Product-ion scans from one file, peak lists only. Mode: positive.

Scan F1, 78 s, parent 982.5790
982.5806 (999) 979.4656 (7)

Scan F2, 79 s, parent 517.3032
310.2737 (999) 387.3057 (858) 149.0739 (551) 499.3567 (551) 132.0473 (89) 239.2356 (81) 261.1244 (73) 268.2604 (56) 114.0353 (39) 131.0627 (38)

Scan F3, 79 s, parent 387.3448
149.0726 (999) 310.2720 (703) 131.0614 (211) 239.2341 (173) 102.0380 (160) 132.0492 (160) 57.0691 (96) 72.0423 (96) 109.1006 (96) 268.2611 (96)

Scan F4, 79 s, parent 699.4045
699.3993 (999) 216.1231 (36) 298.1970 (36) 202.1045 (33) 284.1832 (32) 485.2829 (27) 499.3098 (22) 599.3993 (9) 123.1196 (5) 184.1632 (5)

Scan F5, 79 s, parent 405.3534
81.0715 (999) 123.1177 (669) 95.0859 (549) 97.1016 (502) 202.1097 (472) 300.2777 (403) 135.1165 (352) 315.3079 (283) 67.0527 (216) 109.1020 (216)

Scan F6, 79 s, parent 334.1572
165.0505 (999) 316.1429 (804) 334.1527 (508) 164.0375 (447) 317.1263 (306) 202.1057 (154) 299.1291 (115) 81.0702 (77) 85.1001 (77) 129.0521 (77)

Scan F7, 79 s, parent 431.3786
326.3094 (999) 84.0796 (33) 179.0606 (22) 203.1100 (22) 286.1885 (22)

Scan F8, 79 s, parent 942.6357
942.6389 (999) 925.6274 (175) 298.2951 (118) 925.5719 (58) 263.1689 (50) 662.5786 (50)

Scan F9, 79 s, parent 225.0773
105.0295 (999) 137.0145 (999) 77.0372 (744) 55.0516 (500) 43.0182 (245) 89.0501 (245) 89.0541 (245) 107.0561 (245) 133.0876 (245) 151.0244 (245)

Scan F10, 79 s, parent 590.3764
590.3785 (999) 352.1508 (500) 296.1020 (245) 313.2715 (245) 172.0727 (214) 227.1879 (214) 337.0129 (214) 572.0871 (214)

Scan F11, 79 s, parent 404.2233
299.2737 (999) 173.1331 (411) 131.0830 (267) 209.1324 (222) 312.1665 (202) 119.0850 (198) 185.1261 (188) 298.2724 (161) 159.1138 (157) 145.1011 (156)

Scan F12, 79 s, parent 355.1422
154.0423 (999) 225.0804 (589) 137.0178 (586) 196.0536 (355) 208.0556 (263) 337.1363 (75) 208.0454 (64) 72.0435 (30) 113.0595 (30) 235.0649 (24)

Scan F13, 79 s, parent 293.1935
102.0892 (999) 202.1043 (844) 81.0691 (818) 123.1164 (438) 145.0483 (422) 67.0528 (327) 84.0797 (277) 149.0951 (271) 131.0841 (229) 79.0534 (227)

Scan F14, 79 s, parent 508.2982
72.0436 (999) 339.2916 (313) 155.0088 (23)

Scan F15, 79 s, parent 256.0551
113.0222 (999) 95.0120 (834) 84.0436 (629) 82.0266 (563) 142.0514 (293) 124.0408 (166) 85.0263 (97) 45.0322 (72) 55.0173 (72) 69.0324 (72)

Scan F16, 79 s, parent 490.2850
72.0436 (999) 44.0484 (21)

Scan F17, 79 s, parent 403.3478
298.2704 (999) 358.3789 (25)

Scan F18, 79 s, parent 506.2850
72.0436 (999) 337.2715 (323) 81.0679 (34) 95.0820 (23)

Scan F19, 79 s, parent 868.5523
868.5526 (999)

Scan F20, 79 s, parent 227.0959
100.1130 (999) 55.0536 (162) 112.0208 (97) 139.0315 (97) 167.0587 (97) 83.0831 (65) 43.0155 (32) 55.0516 (32) 123.0725 (32) 209.1393 (32)

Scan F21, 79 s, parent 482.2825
72.0447 (999) 313.2765 (195)

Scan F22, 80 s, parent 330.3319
98.9824 (999) 330.3341 (174) 72.0853 (104) 91.0523 (70) 44.0484 (34) 57.0691 (34) 69.0640 (34) 91.0456 (34) 97.0977 (34) 112.0211 (34)

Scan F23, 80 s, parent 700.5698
559.5018 (999) 549.4903 (548) 520.4971 (63) 559.4521 (35) 208.2034 (32) 71.0847 (26)

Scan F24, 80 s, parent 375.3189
270.2403 (999)

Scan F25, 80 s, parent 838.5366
595.4727 (999) 780.5434 (879) 184.0717 (461) 262.0491 (202) 838.5403 (202) 736.5638 (150) 758.5546 (150) 758.5082 (49) 159.1170 (43) 249.9972 (43)

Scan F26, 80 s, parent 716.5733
575.5016 (999)

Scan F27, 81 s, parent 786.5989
184.0733 (999) 786.5969 (840) 185.0758 (24)

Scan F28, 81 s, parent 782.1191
184.0752 (999)

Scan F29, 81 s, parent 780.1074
184.0733 (999) 756.5532 (29)

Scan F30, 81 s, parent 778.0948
184.0681 (999) 719.4472 (52) 754.5165 (36) 754.5667 (21)

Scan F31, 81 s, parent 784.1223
184.0736 (999) 782.5745 (47) 185.0779 (32)

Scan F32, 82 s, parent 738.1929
597.4861 (999)

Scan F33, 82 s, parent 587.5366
71.0854 (999) 85.0996 (900) 587.5306 (781) 57.0697 (551) 57.0326 (458) 113.1322 (285) 99.1172 (130) 127.1467 (126) 99.1116 (82) 69.0681 (61)

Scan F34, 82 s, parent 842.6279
784.5737 (999) 597.4904 (631) 597.4664 (366) 184.0710 (310) 784.5383 (173) 842.6199 (81) 738.4993 (55) 177.1752 (23)

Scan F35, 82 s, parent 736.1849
595.4727 (999) 184.0717 (298) 185.0760 (46)

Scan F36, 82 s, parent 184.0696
98.9797 (999) 43.0230 (671) 125.0007 (671) 129.0701 (671) 70.0633 (329) 86.0944 (329) 128.0506 (329) 154.0671 (329) 169.0887 (329) 96.0571 (287)

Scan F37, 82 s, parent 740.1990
599.5039 (999)

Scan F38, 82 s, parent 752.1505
184.0717 (999) 693.4281 (544) 569.4450 (237) 598.4893 (185) 611.4652 (149) 611.5485 (149) 709.4285 (74) 184.0508 (36) 547.4718 (36) 611.4305 (36)

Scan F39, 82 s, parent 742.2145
601.5150 (999)

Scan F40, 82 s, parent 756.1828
184.0733 (999)

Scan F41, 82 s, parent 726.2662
573.4808 (999) 585.5187 (248) 335.2567 (220) 585.4950 (171) 184.0753 (81) 546.5190 (81) 585.4678 (64) 392.2920 (48) 667.4232 (48) 164.0072 (32)

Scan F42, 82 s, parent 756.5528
184.0734 (999) 756.5460 (493)

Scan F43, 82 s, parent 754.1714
184.0735 (999) 613.5399 (51)

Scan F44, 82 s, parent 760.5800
184.0732 (999) 760.5784 (583) 185.0756 (28)

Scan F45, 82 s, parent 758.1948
184.0744 (999)

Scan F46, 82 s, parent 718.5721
577.5156 (999) 184.0715 (40)

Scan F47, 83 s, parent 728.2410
587.5407 (999) 184.0755 (66)

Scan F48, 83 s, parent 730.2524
184.0733 (999) 589.5475 (303)

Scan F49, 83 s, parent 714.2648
573.4842 (999)

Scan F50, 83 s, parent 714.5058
573.4849 (999)

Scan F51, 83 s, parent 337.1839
59.0603 (999) 42.0340 (42)

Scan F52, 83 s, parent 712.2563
571.4780 (999) 571.4210 (32) 164.0111 (23)

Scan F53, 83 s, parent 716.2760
575.5009 (999)

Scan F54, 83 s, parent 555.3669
298.1914 (999) 423.3183 (999) 216.1164 (744) 341.2444 (744) 341.2237 (245) 423.2664 (245) 537.5287 (245) 89.0543 (214) 196.2072 (214) 284.1826 (214)

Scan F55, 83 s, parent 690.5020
549.4882 (999)

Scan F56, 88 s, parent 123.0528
80.0506 (999) 42.0332 (387) 78.0328 (340) 53.0409 (160) 123.0540 (76) 106.0283 (22)

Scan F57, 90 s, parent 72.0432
42.0323 (999) 42.0304 (329) 57.0511 (329)

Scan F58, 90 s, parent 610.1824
355.0698 (999) 221.0802 (232) 281.0521 (209) 267.0027 (95) 147.0661 (75) 73.0464 (72) 415.0260 (36) 371.1032 (34) 400.9787 (34) 489.0574 (34)

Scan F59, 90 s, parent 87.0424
43.0163 (999) 42.0330 (54) 52.0119 (27)

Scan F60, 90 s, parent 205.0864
87.0431 (999) 43.0173 (324) 164.0360 (149) 45.0312 (48)
